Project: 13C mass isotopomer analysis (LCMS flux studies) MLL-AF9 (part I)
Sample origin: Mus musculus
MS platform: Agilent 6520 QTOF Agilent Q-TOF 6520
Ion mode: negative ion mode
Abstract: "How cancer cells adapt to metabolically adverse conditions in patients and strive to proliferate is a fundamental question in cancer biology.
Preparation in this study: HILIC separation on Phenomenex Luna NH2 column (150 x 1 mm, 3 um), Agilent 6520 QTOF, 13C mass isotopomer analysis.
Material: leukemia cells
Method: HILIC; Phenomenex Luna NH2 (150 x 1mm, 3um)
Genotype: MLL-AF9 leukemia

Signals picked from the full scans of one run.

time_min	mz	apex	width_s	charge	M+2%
14.70	342.165	4.2e3	7	-	-
14.70	373.170	2.9e3	12	-	-
14.70	486.238	1.8e3	11	-	-
14.70	460.218	1.8e3	5	-	-
14.70	387.188	1.7e3	7	-	-
14.70	545.260	1.3e3	15	-	-
14.70	325.167	1.3e3	12	-	-
14.72	227.103	3.7e3	7	-	-
14.72	316.149	2.5e3	8	-	-
14.72	567.292	2.3e3	7	1	-
14.72	403.181	2.3e3	7	-	-
14.72	276.931	2.2e3	13	-	-
14.72	417.191	2.2e3	5	-	-
14.72	515.269	1.8e3	6	-	-
14.72	559.262	1.6e3	11	-	-
14.72	660.131	1.5e3	5	-	-
14.72	136.935	1.4e3	66	-	-
14.72	947.356	1.4e3	7	2	-
14.72	171.138	1.3e3	29	-	-
14.73	356.049	5.6e3	17	1	-
14.73	376.134	5.1e3	14	-	-
14.73	543.244	5.0e3	8	1	-
14.73	479.177	4.6e3	5	-	-
14.73	302.134	4.0e3	8	-	-
14.73	359.156	3.6e3	7	-	-
14.73	253.074	3.0e3	5	-	-
14.73	760.294	1.7e3	10	-	-
14.73	130.086	1.4e3	11	-	-
14.75	355.050	4.3e3	8	-	-
14.75	332.143	3.7e3	7	-	-
14.75	766.326	2.6e3	6	-	-
14.75	474.218	2.1e3	12	-	-
14.75	415.176	1.8e3	15	-	-
14.75	360.160	1.7e3	10	-	-
14.75	1015.947	1.7e3	9	2	-
14.75	366.038	1.5e3	7	-	-
14.75	289.086	1.3e3	5	-	-
14.75	466.161	1.3e3	14	-	-
14.77	502.226	3.4e3	7	-	-
14.77	251.056	2.9e3	9	-	-
